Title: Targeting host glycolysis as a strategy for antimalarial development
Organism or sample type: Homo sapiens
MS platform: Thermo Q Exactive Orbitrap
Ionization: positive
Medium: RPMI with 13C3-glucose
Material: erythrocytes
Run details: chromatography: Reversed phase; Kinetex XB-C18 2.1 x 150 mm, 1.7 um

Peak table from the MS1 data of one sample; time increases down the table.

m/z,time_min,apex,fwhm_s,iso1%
820.626,1.06,2.0e5,4,-
806.651,1.06,2.0e5,5,-
536.795,1.06,1.9e5,5,-
706.715,1.06,1.9e5,5,-
856.665,1.06,1.3e5,5,-
504.750,1.06,1.1e5,5,-
191.077,1.06,1.1e5,5,-
858.664,1.06,1.1e5,4,-
538.792,1.06,1.0e5,5,-
334.829,1.06,9.3e4,5,-
298.188,1.06,9.0e4,3,-
686.650,1.06,8.4e4,3,-
483.076,1.07,3.7e5,8,39
552.768,1.07,3.5e5,7,-
177.061,1.07,3.4e5,9,-
249.125,1.07,3.4e5,4,-
636.730,1.07,3.3e5,7,-
720.691,1.07,3.2e5,6,-
158.964,1.07,3.1e5,7,-
570.740,1.07,2.9e5,7,-
668.678,1.07,2.8e5,6,-
614.811,1.07,2.8e5,6,-
736.665,1.07,2.8e5,6,-
344.984,1.07,2.8e5,7,-
265.120,1.07,2.8e5,5,-
704.717,1.07,2.7e5,6,-
360.958,1.07,2.7e5,7,-
654.701,1.07,2.6e5,7,-
310.913,1.07,2.5e5,6,-
698.772,1.07,2.5e5,6,-
816.680,1.07,2.4e5,5,-
788.678,1.07,2.4e5,5,-
348.806,1.07,2.4e5,7,-
187.073,1.07,2.3e5,12,-
694.681,1.07,2.3e5,6,-
638.727,1.07,2.2e5,7,-
177.089,1.07,2.2e5,9,-
882.668,1.07,2.2e5,5,-
193.063,1.07,2.2e5,9,-
126.921,1.07,2.1e5,7,-
245.115,1.07,2.1e5,15,-
554.766,1.07,2.1e5,7,-
530.850,1.07,2.0e5,5,-
249.146,1.07,1.9e5,3,-
358.253,1.07,1.9e5,10,-
165.089,1.07,1.7e5,7,-
696.681,1.07,1.7e5,7,-
790.676,1.07,1.7e5,5,-
688.743,1.07,1.7e5,5,-
284.814,1.07,1.6e5,6,-
632.783,1.07,1.5e5,5,-
233.151,1.07,1.5e5,5,-
772.704,1.07,1.5e5,5,-
181.063,1.07,1.5e5,9,-
396.872,1.07,1.5e5,5,-
497.128,1.07,1.5e5,7,-
452.833,1.07,1.5e5,6,-
848.629,1.07,1.5e5,5,-
158.087,1.07,1.4e5,13,-
872.639,1.07,1.4e5,4,-
350.803,1.07,1.4e5,6,-
850.720,1.07,1.3e5,3,-
682.798,1.07,1.3e5,3,-
276.997,1.07,1.3e5,5,-
329.010,1.07,1.3e5,4,-
778.644,1.07,1.2e5,4,-
534.700,1.07,1.2e5,3,-
229.084,1.07,1.2e5,10,-
774.702,1.07,1.1e5,3,-
309.204,1.07,9.9e4,5,-
428.945,1.07,9.8e4,3,-
256.139,1.07,9.6e4,5,-
756.730,1.07,9.6e4,3,-
890.613,1.07,9.5e4,3,-
712.659,1.07,9.4e4,5,-
840.690,1.07,8.7e4,3,-
864.607,1.07,8.7e4,3,-
598.837,1.07,8.3e4,3,-
652.704,1.08,3.5e5,7,-
434.765,1.08,3.5e5,7,-
518.727,1.08,3.5e5,7,-
288.165,1.08,3.3e5,12,-
748.692,1.08,3.3e5,6,-
762.668,1.08,3.2e5,6,-
830.655,1.08,3.2e5,6,-
223.025,1.08,3.2e5,8,-
680.705,1.08,3.2e5,6,-
586.714,1.08,3.1e5,7,-
648.757,1.08,3.1e5,6,-
278.869,1.08,3.1e5,7,-
564.795,1.08,3.0e5,7,-
216.015,1.08,2.9e5,8,-
782.733,1.08,2.9e5,6,-
378.900,1.08,2.7e5,7,-
738.663,1.08,2.4e5,6,-
235.057,1.08,2.3e5,7,-
251.031,1.08,2.2e5,7,-
670.675,1.08,2.2e5,6,-
832.654,1.08,2.1e5,5,-
196.857,1.08,2.0e5,7,-
822.624,1.08,1.9e5,5,-
866.694,1.08,1.8e5,5,-
800.705,1.08,1.8e5,5,-
600.690,1.08,1.7e5,5,-
328.885,1.08,1.7e5,5,-
754.637,1.08,1.7e5,5,-
376.806,1.08,1.6e5,5,-
846.630,1.08,1.6e5,5,-
532.702,1.08,1.5e5,5,-
602.688,1.08,1.4e5,5,-
211.007,1.08,1.4e5,6,-
548.822,1.08,1.4e5,4,-
108.949,1.08,1.3e5,7,-
446.888,1.08,1.3e5,5,-
766.759,1.08,1.3e5,5,-
884.667,1.08,1.3e5,3,-
446.792,1.08,1.2e5,4,-
169.095,1.08,1.2e5,7,-
512.906,1.08,9.9e4,3,-
292.970,1.08,8.8e4,3,-
628.696,1.08,8.6e4,4,-
460.768,1.10,3.7e5,5,-
544.730,1.10,3.1e5,6,-
612.718,1.10,2.9e5,6,-
231.989,1.10,2.9e5,7,-
166.951,1.10,2.3e5,8,-
764.667,1.10,2.3e5,6,-
448.741,1.10,1.9e5,6,-
716.744,1.10,1.8e5,5,-
514.780,1.10,1.6e5,5,-
430.818,1.10,1.1e5,4,-
450.738,1.10,1.1e5,5,-
227.116,1.11,2.6e5,5,-
289.160,1.11,1.6e5,11,-
79.991,1.11,1.4e5,10,-
223.073,1.11,9.0e4,7,-
754.890,1.12,3.4e5,3,-
503.006,1.12,3.3e5,3,-
604.940,1.12,3.2e5,3,-
654.955,1.12,2.8e5,3,-
676.874,1.12,1.9e5,3,-
692.848,1.12,1.9e5,3,-
284.137,1.12,1.8e5,5,-
199.048,1.12,1.3e5,6,-
181.073,1.12,1.1e5,4,-
171.053,1.13,3.6e5,8,-
110.072,1.13,3.5e5,16,-
440.964,1.13,3.5e5,4,-
229.120,1.13,3.3e5,11,-
249.052,1.13,3.0e5,10,-
568.900,1.13,3.0e5,3,-
524.925,1.13,3.0e5,3,-
540.899,1.13,2.9e5,3,-
390.948,1.13,2.8e5,4,-
650.864,1.13,2.8e5,3,-
253.120,1.13,2.8e5,12,-
325.178,1.13,2.7e5,10,-
458.935,1.13,2.7e5,3,-
374.974,1.13,2.7e5,4,-
357.002,1.13,2.6e5,3,-
246.182,1.13,2.3e5,7,-
220.106,1.13,2.3e5,4,-
520.978,1.13,2.1e5,3,-
201.089,1.13,2.1e5,10,-
255.063,1.13,2.1e5,10,-
608.887,1.13,2.0e5,3,-
419.045,1.13,2.0e5,3,-
138.032,1.13,1.9e5,12,-
472.912,1.13,1.8e5,3,-
153.100,1.13,1.8e5,9,-
429.241,1.13,1.7e5,9,-
526.923,1.13,1.7e5,3,-
178.059,1.13,1.7e5,9,-
542.897,1.13,1.7e5,3,-
237.146,1.13,1.5e5,12,-
99.093,1.14,3.5e5,3,-
543.151,1.14,3.1e5,3,-
231.099,1.14,2.1e5,10,-
351.099,1.14,1.9e5,9,-
369.250,1.15,3.1e5,6,-
533.125,1.16,3.7e5,4,-
116.035,1.16,3.4e5,4,-
130.967,1.16,3.4e5,4,-
152.032,1.16,3.2e5,3,-
141.959,1.16,2.9e5,4,-
100.511,1.16,2.6e5,4,-
393.142,1.16,2.5e5,3,-
157.134,1.16,2.4e5,5,-
70.014,1.16,2.0e5,4,-
297.022,1.16,1.8e5,4,-
371.102,1.17,3.4e5,4,-
139.039,1.17,3.1e5,3,-
349.617,1.17,2.6e5,3,-
244.111,1.17,2.5e5,2,-
141.066,1.17,2.4e5,3,-
115.051,1.17,2.4e5,4,-
319.094,1.18,3.7e5,3,-
166.053,1.18,3.7e5,3,-
127.087,1.18,3.6e5,4,-
381.080,1.18,3.5e5,3,-
